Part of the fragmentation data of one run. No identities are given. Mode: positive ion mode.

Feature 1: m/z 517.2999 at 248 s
{"ms2": [[497.3103,76],[349.1824,77],[291.1558,119],[277.1427,82],[258.0165,79],[239.1304,120],[225.1483,118],[209.1152,227],[201.0123,80],[199.0942,94],[175.0348,87],[173.0964,74],[172.1221,155],[161.0965,76],[157.1100,108],[143.0706,175],[135.0779,166],[125.0606,279],[115.0743,999],[111.0812,696],[111.0459,74],[97.0656,112]]}

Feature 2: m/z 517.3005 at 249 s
{"ms2": [[514.3054,84],[314.9529,58],[277.1429,96],[275.1142,62],[239.1296,131],[235.1289,60],[217.0856,77],[213.1236,90],[209.1174,154],[207.1396,79],[207.0988,83],[177.1060,58],[155.0696,96],[145.0993,61],[143.0695,117],[129.0528,60],[125.0578,250],[116.0799,124],[115.0742,999],[111.0798,267],[107.0511,149],[97.0677,113]]}

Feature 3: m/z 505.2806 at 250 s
{"ms2": [[505.2820,57],[503.3228,36],[503.2683,47],[489.3243,49],[489.2977,46],[418.8119,34],[357.0802,34],[353.0208,38],[307.0067,33],[289.1314,45],[281.0784,33],[276.1659,34],[249.1053,36],[237.0739,34],[210.1222,145],[209.1161,999],[181.1262,38],[170.1205,38],[136.0815,47],[135.0801,629],[131.0845,53],[111.0814,184]]}

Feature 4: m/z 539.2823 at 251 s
{"ms2": [[539.2806,999],[537.3378,75],[537.3043,39],[537.2560,53],[446.9671,35],[385.1771,33],[318.1737,33],[307.1659,34],[283.1230,37],[279.1581,33],[275.0107,36],[266.1668,60],[263.1692,36],[243.0942,33],[209.0427,42],[189.1584,37],[171.0389,34],[151.1191,39],[123.0531,44],[112.1160,41],[111.0493,34],[101.0020,47]]}

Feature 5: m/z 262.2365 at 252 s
{"ms2": [[262.2383,199],[226.0396,96],[225.0418,135],[215.2186,210],[215.1833,75],[214.2141,999],[207.0359,79],[185.0392,100],[172.9906,78],[171.0161,155],[167.0600,75],[164.0776,65],[163.1037,74],[154.0815,82],[153.0679,63],[149.1358,70],[137.0138,67],[133.0311,69],[123.0821,72],[122.0838,68],[121.0253,85],[118.0845,122]]}

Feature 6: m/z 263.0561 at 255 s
{"ms2": [[241.0343,84],[229.0034,71],[227.0275,115],[225.0434,978],[215.2192,170],[214.2142,999],[201.0030,85],[200.1975,132],[199.1428,75],[186.1850,120],[186.0865,84],[175.1039,70],[174.1025,69],[169.0103,69],[165.1095,103],[157.0960,76],[147.1165,89],[133.0650,76],[131.0835,76],[119.0801,82],[116.1058,93],[96.0466,75]]}

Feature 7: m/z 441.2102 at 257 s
{"ms2": [[441.2091,999],[253.1060,57],[245.1240,60],[241.1023,47],[233.1448,57],[227.1551,47],[211.0916,89],[203.2205,50],[200.1950,47],[197.0770,108],[193.1363,50],[185.1003,70],[185.0214,47],[165.1278,45],[161.1366,49],[161.0093,45],[145.0054,47],[129.0709,47],[117.0910,50],[115.0772,44],[105.0835,52],[96.0142,56]]}

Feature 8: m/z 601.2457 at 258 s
{"ms2": [[601.2488,999],[599.2585,46],[585.2643,78],[558.0017,51],[525.0388,46],[510.9753,72],[413.1738,56],[412.1659,111],[411.1606,423],[385.1500,662],[303.0862,47],[291.0521,46],[279.1542,47],[248.1309,49],[239.0922,55],[217.1080,108],[213.0741,146],[202.2183,64],[199.1088,52],[195.0600,64],[173.0829,57],[165.0926,51]]}

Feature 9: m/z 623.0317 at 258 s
{"ms2": [[623.0322,978],[559.0215,42],[558.0161,318],[541.0093,113],[540.0059,999],[478.9892,44],[477.9886,417],[475.9930,245],[457.9831,75],[455.9870,202],[415.9722,131],[413.9765,138],[393.9711,218],[353.9575,56],[351.9593,83],[333.9494,44],[331.9536,114],[291.9378,40],[290.9267,45],[289.9431,58],[287.9469,44],[125.9918,50]]}

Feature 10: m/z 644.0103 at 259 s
{"ms2": [[644.0149,95],[641.3399,37],[555.0004,26],[479.2649,28],[347.1212,31],[341.1854,39],[333.1718,30],[263.0878,28],[248.1673,36],[213.0290,24],[209.1165,999],[199.0993,27],[191.1081,29],[187.0759,36],[175.1076,26],[173.0957,63],[143.0681,125],[135.0806,260],[129.0961,24],[125.0580,38],[111.0800,137],[109.0670,27]]}

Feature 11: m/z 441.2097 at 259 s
{"ms2": [[441.2076,999],[432.7650,65],[423.2121,75],[422.2498,86],[368.1445,68],[323.0602,65],[283.1719,68],[267.1135,66],[228.1655,66],[227.1241,64],[205.0394,70],[204.0433,66],[202.1048,107],[192.1177,59],[189.1251,90],[175.1072,88],[175.0645,70],[149.0914,82],[139.0171,67],[135.0769,65],[113.0599,65],[109.0679,68]]}

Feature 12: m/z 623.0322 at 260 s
{"ms2": [[623.0317,937],[558.0162,325],[541.0084,118],[540.0057,999],[478.9887,50],[477.9891,375],[475.9937,233],[457.9821,70],[455.9877,190],[415.9721,140],[413.9771,138],[395.9655,41],[393.9713,207],[373.9633,47],[353.9560,47],[351.9594,83],[333.9491,42],[331.9554,102],[329.9571,42],[289.9443,63],[287.9460,50],[269.9352,45]]}

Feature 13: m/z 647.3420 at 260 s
{"ms2": [[479.2655,21],[333.1676,43],[210.1211,128],[209.1164,999],[199.0983,27],[191.1042,35],[173.0941,123],[161.0942,21],[143.0711,98],[136.0814,21],[135.0814,279],[125.0556,44],[115.0742,21],[111.0804,144],[107.0478,29]]}

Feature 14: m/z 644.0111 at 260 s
{"ms2": [[644.0168,62],[642.4062,37],[507.0273,30],[461.2533,34],[333.1651,69],[299.1612,35],[243.1562,38],[241.0504,29],[239.1723,45],[215.1093,29],[211.0125,32],[209.1177,999],[199.0944,97],[191.1057,109],[190.9905,35],[173.1011,50],[143.0727,51],[136.0052,28],[135.0817,299],[125.0592,140],[115.0751,56],[111.0807,140]]}

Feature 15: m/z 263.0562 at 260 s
{"ms2": [[244.2280,93],[227.0287,69],[226.0449,150],[225.0426,724],[223.0646,52],[219.1815,63],[215.2176,157],[214.2169,999],[198.0893,48],[186.0508,63],[186.0103,49],[171.0160,109],[156.9954,49],[147.1157,51],[137.0508,57],[137.0139,50],[136.0512,47],[126.0471,65],[122.0986,72],[122.0842,84],[99.0439,54],[97.0419,44]]}

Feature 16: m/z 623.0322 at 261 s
{"ms2": [[623.0331,960],[559.0196,42],[558.0168,335],[541.0087,119],[540.0063,999],[478.9868,47],[477.9893,413],[475.9934,228],[457.9833,65],[455.9875,209],[415.9731,134],[413.9764,144],[393.9707,209],[373.9638,43],[353.9557,48],[351.9611,86],[333.9492,46],[331.9534,132],[290.9279,38],[289.9443,59],[287.9478,49],[269.9377,38]]}

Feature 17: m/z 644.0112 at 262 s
{"ms2": [[644.0031,44],[479.2784,24],[373.2292,24],[349.1631,32],[333.1790,72],[319.2061,30],[225.1467,30],[210.1160,34],[209.1167,999],[209.0154,25],[191.1046,75],[173.0968,145],[151.9808,28],[151.0710,24],[143.0721,84],[137.0980,29],[135.0797,329],[125.0944,24],[125.0590,92],[111.0805,214],[107.0502,35],[95.0518,30]]}

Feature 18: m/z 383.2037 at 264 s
{"ms2": [[383.2026,999],[381.2407,104],[376.9761,43],[365.2656,47],[327.0489,55],[295.2007,47],[278.1482,43],[269.1078,52],[251.1297,51],[203.0180,53],[202.1106,67],[187.0383,46],[170.1172,51],[169.0071,43],[144.9673,45],[131.0360,57],[128.1091,56],[121.1024,58],[121.0683,43],[119.0905,43],[97.0641,45],[95.0859,55]]}

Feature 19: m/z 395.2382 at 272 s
{"ms2": [[395.2377,999],[393.2567,39],[393.0333,38],[379.3109,64],[356.0581,34],[313.2126,37],[301.1464,44],[297.2154,40],[293.0507,35],[239.1532,35],[235.0595,35],[217.1004,47],[203.1405,44],[203.1048,94],[191.1006,35],[158.1068,39],[141.0908,41],[125.0628,47],[121.0994,35],[110.0973,36],[107.0526,39],[97.1024,34]]}

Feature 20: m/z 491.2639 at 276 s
{"ms2": [[489.2789,107],[383.0169,73],[278.1441,69],[251.1771,91],[210.1207,140],[209.1170,999],[208.1055,97],[207.0694,83],[191.1076,198],[190.0880,92],[189.0916,78],[189.0234,74],[173.0962,290],[171.0996,149],[161.0939,168],[148.0828,70],[137.0624,97],[136.0834,164],[135.0799,992],[133.0624,90],[107.0514,183],[98.0577,68]]}

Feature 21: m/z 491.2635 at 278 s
{"ms2": [[323.1833,23],[210.1208,103],[209.1169,759],[192.1102,23],[191.1065,126],[175.1115,33],[174.0991,70],[173.0962,473],[171.1013,110],[161.0960,32],[136.0842,84],[135.0802,999],[133.0643,80],[115.0748,71],[107.0496,81]]}

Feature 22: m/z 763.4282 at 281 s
{"ms2": [[617.0026,22],[334.1706,23],[333.1715,56],[325.2009,149],[245.1391,25],[210.1205,93],[209.1181,999],[191.1052,94],[173.0960,159],[143.0696,68],[136.0826,33],[135.0806,141],[133.0650,26],[125.0610,26],[115.0756,37],[111.0803,146]]}

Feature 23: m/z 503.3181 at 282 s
{"ms2": [[503.3178,999],[501.2888,53],[500.2883,75],[477.0645,17],[465.0278,23],[351.0008,17],[329.1856,20],[279.1505,18],[263.1629,21],[259.1537,15],[251.0869,15],[235.0934,16],[213.1138,15],[209.1541,19],[209.1348,17],[185.1281,24],[182.1103,17],[167.1038,30],[161.1341,15],[154.0558,15],[149.0946,19],[111.0751,20]]}

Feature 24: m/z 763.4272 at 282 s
{"ms2": [[763.4310,30],[501.2412,29],[415.2068,26],[389.2066,28],[337.1992,32],[333.1656,67],[325.1957,78],[307.1881,32],[299.0539,31],[279.1513,31],[245.1757,38],[239.1072,32],[210.1222,152],[209.1158,999],[199.0956,43],[191.1059,61],[189.0885,40],[173.0978,114],[161.1037,62],[143.0767,47],[135.0813,136],[111.0804,81]]}

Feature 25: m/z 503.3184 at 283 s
{"ms2": [[503.3182,999],[501.2950,31],[500.2823,29],[457.2143,14],[454.0320,18],[361.0653,16],[332.9887,27],[319.1865,15],[317.1740,23],[307.0271,16],[277.1785,21],[261.1117,15],[229.0086,19],[221.1436,15],[220.9998,16],[184.1020,21],[167.0663,17],[163.1520,16],[149.0956,29],[121.0666,19],[112.0832,16],[105.0724,16]]}

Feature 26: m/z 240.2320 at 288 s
{"ms2": [[240.2297,999],[231.1018,48],[224.1023,57],[223.2041,48],[215.0604,51],[194.1297,46],[183.1762,73],[166.0979,51],[163.0726,48],[157.0786,54],[155.0620,48],[145.1011,56],[137.0636,48],[135.0795,103],[130.0713,47],[123.0775,46],[121.1022,46],[119.0895,54],[111.0799,55],[109.1004,143],[107.0834,50],[95.0857,70]]}

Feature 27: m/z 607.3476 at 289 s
{"ms2": [[333.1616,23],[325.1998,55],[309.2043,20],[231.1591,20],[210.1194,127],[209.1166,999],[191.1062,42],[173.0975,69],[161.0949,54],[136.0844,27],[135.0805,384],[115.0764,31]]}

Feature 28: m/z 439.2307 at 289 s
{"ms2": [[439.2321,999],[328.1952,71],[269.0967,65],[267.1226,86],[251.1279,97],[245.1411,86],[241.2501,74],[239.0760,79],[211.0916,108],[195.0982,94],[189.1130,65],[175.1111,66],[171.0155,62],[163.1096,68],[139.0779,73],[135.1174,64],[130.0898,70],[125.0949,117],[121.1069,74],[119.0813,73],[109.0666,95],[107.0857,95]]}

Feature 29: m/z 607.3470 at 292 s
{"ms2": [[605.3890,55],[341.1762,74],[339.1819,71],[333.1672,64],[296.2605,47],[274.2712,55],[221.1144,48],[210.1210,105],[209.1175,999],[193.1245,43],[191.1055,93],[177.0864,35],[175.1106,42],[174.0983,106],[173.0949,267],[171.1001,180],[165.1288,35],[161.1001,37],[136.0861,53],[135.0808,364],[133.0638,88],[115.0745,121]]}

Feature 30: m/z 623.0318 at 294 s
{"ms2": [[623.0316,999],[558.0167,322],[541.0089,104],[540.0060,963],[478.9895,43],[477.9895,382],[475.9932,192],[457.9850,54],[455.9876,171],[415.9729,114],[413.9765,126],[395.9652,36],[393.9705,178],[353.9550,50],[351.9594,69],[331.9533,98],[290.9278,36],[289.9436,55],[287.9469,44]]}

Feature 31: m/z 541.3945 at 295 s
{"ms2": [[503.0116,61],[404.9948,56],[342.0193,61],[337.0232,79],[291.0679,77],[275.2745,83],[274.2779,57],[265.0269,64],[259.1546,103],[251.1967,61],[231.2487,181],[230.2471,999],[212.2357,70],[201.1620,59],[179.0182,65],[175.1277,64],[153.1262,71],[139.1111,61],[125.0195,56],[117.0908,198],[113.0628,59],[105.0339,68]]}

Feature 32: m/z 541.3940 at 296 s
{"ms2": [[539.3089,79],[503.0250,59],[401.2211,61],[372.9899,69],[363.1317,63],[333.1552,61],[281.0019,64],[275.0139,86],[274.2733,191],[251.2055,93],[233.1727,165],[231.2516,285],[230.2470,999],[207.1173,84],[196.0089,62],[193.1384,60],[182.0360,60],[175.1325,91],[149.0279,60],[117.0903,495],[109.1033,66],[95.0886,77]]}

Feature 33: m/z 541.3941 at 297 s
{"ms2": [[539.2969,107],[539.2571,107],[539.2048,75],[499.0143,84],[409.0134,106],[401.2211,78],[334.2220,78],[333.1659,149],[301.2128,91],[271.0077,91],[251.2041,75],[231.2407,89],[230.2467,999],[227.1429,74],[175.1357,119],[173.0034,104],[162.0987,86],[137.0947,73],[118.1005,93],[117.0904,179],[107.0898,77],[95.0846,79]]}

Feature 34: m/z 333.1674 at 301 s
{"ms2": [[333.1711,999],[286.2724,76],[278.1062,89],[277.1018,231],[243.2095,64],[242.2491,173],[215.1388,83],[200.1542,63],[185.0954,69],[174.9966,68],[173.1364,135],[169.1040,68],[162.1091,80],[159.1153,71],[149.1343,92],[149.0571,112],[148.1205,64],[148.0132,66],[145.0994,89],[144.0975,68],[135.1157,132],[109.1037,84]]}

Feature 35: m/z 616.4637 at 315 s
{"ms2": [[614.4039,532],[583.0187,449],[540.0145,999],[537.0191,479],[532.0194,609],[476.0071,467],[463.0403,485],[407.0797,449],[363.2308,491],[339.1792,544],[293.2070,449],[283.0148,834],[234.0827,455],[233.1708,869],[201.1608,461],[179.1059,538],[148.1182,615],[139.0736,449],[135.0791,597],[117.0864,591],[111.1210,603],[111.0420,473]]}

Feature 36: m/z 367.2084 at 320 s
{"ms2": [[367.2102,999],[365.2112,100],[348.2277,67],[321.0427,72],[317.1401,74],[305.1879,71],[303.2053,70],[290.0818,94],[275.1183,66],[245.1853,75],[232.9940,157],[189.0517,74],[175.1177,89],[163.0696,70],[161.1175,79],[159.0824,68],[148.1121,91],[131.0884,67],[123.1178,66],[111.0822,78],[109.1015,131],[99.0421,67]]}

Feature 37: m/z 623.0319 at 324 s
{"ms2": [[623.0311,999],[558.0162,335],[541.0090,111],[540.0052,985],[478.9853,42],[477.9887,350],[475.9923,223],[457.9833,55],[455.9868,202],[415.9731,142],[413.9761,153],[393.9706,223],[353.9531,44],[351.9599,85],[331.9534,121],[291.9373,38],[289.9426,71],[269.9373,38]]}

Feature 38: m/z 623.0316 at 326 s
{"ms2": [[623.0316,999],[558.0170,312],[541.0088,113],[540.0059,985],[478.9900,46],[477.9899,382],[475.9929,238],[457.9836,60],[455.9870,197],[415.9724,138],[413.9765,137],[395.9672,40],[393.9702,221],[373.9638,42],[353.9549,52],[351.9593,83],[333.9498,49],[331.9539,117],[329.9584,40],[290.9274,42],[289.9425,60],[287.9481,46]]}

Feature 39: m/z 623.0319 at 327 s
{"ms2": [[623.0325,925],[558.0172,313],[541.0092,125],[540.0063,999],[478.9858,44],[477.9892,382],[475.9935,223],[457.9821,50],[455.9869,210],[415.9727,127],[413.9761,143],[395.9676,45],[393.9704,218],[353.9561,45],[351.9601,84],[331.9538,116],[329.9579,40],[291.9401,43],[290.9280,41],[289.9440,65],[287.9478,41],[269.9373,43]]}

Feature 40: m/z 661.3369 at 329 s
{"ms2": [[659.3502,74],[621.0092,50],[616.9813,56],[555.0652,47],[494.2673,82],[493.2576,158],[337.2290,50],[325.1800,211],[319.2284,57],[293.1998,51],[268.3033,60],[258.9653,49],[210.1214,101],[209.1163,891],[175.1393,53],[173.1005,110],[136.0854,146],[135.0800,999],[117.0930,66],[115.0723,47],[107.0451,58],[99.0824,58]]}

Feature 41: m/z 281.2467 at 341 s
{"ms2": [[279.2179,69],[268.9965,100],[268.9736,102],[267.9979,219],[266.9998,840],[266.0136,54],[265.0204,214],[240.2704,53],[227.0162,94],[226.0440,94],[225.0417,241],[220.1805,65],[219.1736,474],[203.1404,89],[196.0605,999],[193.1615,51],[165.0910,185],[135.0813,67],[110.1080,61],[109.0992,58],[105.0703,91],[100.0769,64]]}

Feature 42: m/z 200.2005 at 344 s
{"ms2": [[200.1985,999],[198.1327,50],[188.0805,78],[185.0989,57],[185.0472,48],[171.0748,51],[158.1055,71],[156.1762,98],[154.1543,48],[149.0612,48],[147.0464,104],[145.0481,51],[142.0846,54],[141.0643,62],[130.0767,51],[128.0643,81],[119.0557,46],[116.1078,101],[107.0495,57],[102.0967,51],[100.0772,105],[99.0563,54]]}

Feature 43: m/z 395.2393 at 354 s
{"ms2": [[395.2362,140],[393.2220,40],[380.3195,192],[379.3889,30],[379.3127,999],[379.2391,43],[351.2511,29],[323.2285,33],[311.0903,28],[275.1197,28],[242.9806,30],[202.1686,32],[195.1261,30],[188.1553,46],[187.1401,29],[182.0593,28],[173.0676,34],[161.0566,28],[150.1339,28],[119.0556,37],[107.0887,39],[97.0655,32]]}

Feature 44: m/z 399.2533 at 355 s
{"ms2": [[397.3229,119],[397.2588,37],[381.3114,83],[381.2668,39],[380.3152,540],[379.3127,999],[322.3268,37],[321.3250,82],[297.1850,76],[296.2986,45],[293.2203,40],[213.0523,39],[207.1337,38],[178.0378,36],[171.1103,40],[167.0622,58],[143.0133,62],[135.1177,35],[135.0784,40],[118.0900,39],[106.0992,38],[98.9802,53]]}

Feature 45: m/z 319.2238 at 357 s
{"ms2": [[319.2246,999],[281.1286,68],[275.2312,63],[270.2798,84],[242.1028,64],[240.1949,63],[231.1337,63],[205.1209,72],[197.1294,109],[181.0927,63],[177.0846,61],[164.1441,62],[164.0716,65],[161.0624,62],[159.1128,88],[137.0945,61],[133.1055,149],[123.0418,81],[119.0890,71],[109.0698,86],[107.0830,68],[102.0574,82]]}

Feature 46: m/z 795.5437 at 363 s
{"ms2": [[795.5460,999],[792.5076,8],[775.0970,8],[707.0377,9],[583.0566,8],[483.3734,9],[469.3519,8],[434.2916,10],[407.2795,8],[341.2658,8],[337.2725,8],[305.2628,8],[291.1975,9],[251.0126,8],[187.1147,9],[185.1191,8],[175.0103,9],[173.1316,8],[164.0424,8],[119.0879,10],[118.0903,8],[107.0451,10]]}

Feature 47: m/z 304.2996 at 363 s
{"ms2": [[304.3030,553],[302.3040,45],[239.1117,102],[235.1698,40],[217.0737,40],[215.1713,42],[213.2382,245],[212.2356,999],[203.1843,50],[203.1393,45],[201.1697,46],[189.1272,51],[180.0337,41],[178.1172,43],[175.1483,48],[171.0138,336],[155.0151,54],[153.0012,56],[143.0903,57],[127.0584,41],[121.0157,58],[103.0556,39]]}

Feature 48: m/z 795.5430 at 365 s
{"ms2": [[795.5427,999],[793.5172,18],[741.3113,17],[737.0615,18],[537.4349,17],[507.2711,17],[506.4131,20],[475.0287,23],[421.2797,17],[391.1031,17],[374.2086,18],[297.0926,16],[291.2290,18],[231.1224,17],[199.1198,17],[199.0886,19],[187.1480,21],[184.0759,22],[147.0706,17],[139.0699,21],[132.1036,17],[127.0801,17]]}

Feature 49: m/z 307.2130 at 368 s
{"ms2": [[305.2885,195],[305.1578,47],[293.1712,35],[252.1424,36],[239.1167,51],[212.2260,34],[173.0107,64],[172.0129,50],[171.1210,52],[171.0147,999],[163.1505,43],[163.1087,37],[161.1319,42],[157.0001,46],[156.0177,39],[155.0186,110],[153.0051,120],[145.0991,36],[137.1347,36],[137.0078,45],[123.0108,35],[121.0140,79]]}

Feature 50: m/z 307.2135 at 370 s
{"ms2": [[305.2874,164],[293.1747,44],[239.1113,141],[224.1201,53],[213.0522,59],[203.1092,43],[196.0114,41],[193.1292,54],[172.0137,261],[171.0139,999],[155.0210,255],[154.0050,44],[139.0830,40],[137.0070,118],[133.0943,46],[127.0754,43],[124.1199,54],[121.0139,74],[120.0838,49],[119.0838,45],[114.0561,42],[109.1017,52]]}

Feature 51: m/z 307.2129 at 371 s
{"ms2": [[305.2885,180],[305.2127,102],[293.1703,118],[239.1137,99],[225.1090,56],[224.1310,49],[223.1165,101],[191.1109,70],[177.0573,66],[173.0150,62],[172.0108,109],[171.0126,999],[157.0993,67],[156.0182,131],[155.0183,259],[151.1508,68],[137.1279,49],[137.0063,73],[136.1087,49],[123.1187,47],[116.0598,72],[101.0591,49]]}

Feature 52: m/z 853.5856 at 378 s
{"ms2": [[853.5828,999],[535.2700,15],[509.3477,17],[489.3087,13],[461.0432,13],[459.2213,14],[388.0892,14],[305.2153,16],[299.2867,14],[277.1739,14],[251.1230,14],[241.0444,19],[222.1137,14],[209.0251,13],[204.1489,15],[183.1181,17],[169.0986,15],[167.1116,14],[167.0369,14],[145.1059,13],[124.0840,15],[105.0644,16]]}

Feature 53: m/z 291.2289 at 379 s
{"ms2": [[291.2273,570],[225.0422,94],[217.1163,48],[201.0761,49],[198.2223,76],[193.1995,49],[180.0286,48],[174.0131,67],[172.9960,80],[172.0143,262],[171.0147,999],[170.9697,56],[156.9954,51],[156.0173,64],[155.0185,265],[153.0010,93],[149.0222,249],[137.0083,55],[121.0111,56],[106.0657,48],[97.1051,50],[95.0879,54]]}

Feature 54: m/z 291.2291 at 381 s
{"ms2": [[291.2292,301],[237.1098,40],[227.0206,66],[225.0443,100],[189.0306,44],[173.0142,60],[172.9899,96],[172.0153,195],[171.0135,999],[157.9976,59],[157.9696,45],[157.0160,97],[156.9959,43],[155.0199,498],[154.9908,39],[149.1356,57],[149.0206,101],[138.0093,44],[137.0067,125],[109.1057,38],[107.0835,47],[105.0733,39]]}

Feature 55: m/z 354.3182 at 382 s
{"ms2": [[332.3098,60],[331.3016,68],[314.2927,71],[313.2912,205],[295.2792,97],[285.2534,71],[245.2333,62],[157.0985,68],[147.0825,177],[145.1029,189],[135.0840,248],[135.0446,68],[131.0888,483],[117.0724,999],[115.0581,98],[113.0791,83],[111.1207,80],[111.0624,94],[107.0508,62],[99.0637,178],[97.0459,153],[95.0173,121]]}

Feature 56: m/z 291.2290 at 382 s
{"ms2": [[291.2298,145],[245.0320,37],[234.1224,32],[228.0215,39],[227.0195,115],[225.0465,88],[211.0271,75],[189.0927,45],[173.0137,39],[172.9891,41],[172.0142,160],[171.0145,999],[159.0798,31],[157.0037,100],[155.0184,329],[149.0965,38],[145.1014,34],[139.0182,52],[137.0928,32],[133.0725,31],[122.0141,49],[121.0121,41]]}

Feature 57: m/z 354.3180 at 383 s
{"ms2": [[338.1123,96],[335.2847,77],[331.2967,156],[314.2906,112],[313.2941,132],[285.2609,65],[245.2255,109],[229.1940,84],[187.1503,77],[177.1250,95],[161.1342,133],[149.1024,119],[147.0824,197],[135.0850,216],[131.0884,550],[123.1179,106],[117.0737,999],[111.1142,68],[111.0616,66],[107.0533,161],[99.0628,302],[97.0472,171]]}

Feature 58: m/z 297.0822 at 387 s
{"ms2": [[285.0272,98],[284.0306,302],[283.0306,999],[282.0511,55],[281.0511,171],[268.9942,60],[267.9991,137],[266.9990,451],[266.0195,39],[265.0188,112],[248.9851,28],[247.0134,50],[229.0155,30],[228.0200,21],[227.0235,67],[226.0434,49],[225.0428,283],[207.0301,23]]}

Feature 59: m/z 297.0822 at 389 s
{"ms2": [[285.0257,110],[284.0294,208],[283.0299,999],[282.0485,37],[281.0502,129],[268.9906,46],[267.9971,93],[267.2303,30],[266.9998,385],[266.0256,31],[265.0173,154],[248.9897,54],[229.0175,21],[229.0002,21],[227.0271,63],[226.0410,55],[225.0428,284],[213.0240,22],[207.0327,43],[186.2216,23],[147.1175,25]]}

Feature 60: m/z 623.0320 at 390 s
{"ms2": [[623.0315,948],[559.0189,44],[558.0162,329],[541.0070,124],[540.0059,999],[478.9843,45],[477.9893,395],[475.9940,220],[457.9828,72],[455.9869,191],[415.9716,145],[413.9763,134],[395.9637,45],[393.9710,224],[353.9543,44],[351.9594,101],[331.9535,119],[329.9585,45],[311.9455,40],[291.9382,42],[290.9275,45],[289.9428,61]]}

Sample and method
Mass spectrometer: maXis
Method: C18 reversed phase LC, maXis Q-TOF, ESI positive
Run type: blank
Dataset: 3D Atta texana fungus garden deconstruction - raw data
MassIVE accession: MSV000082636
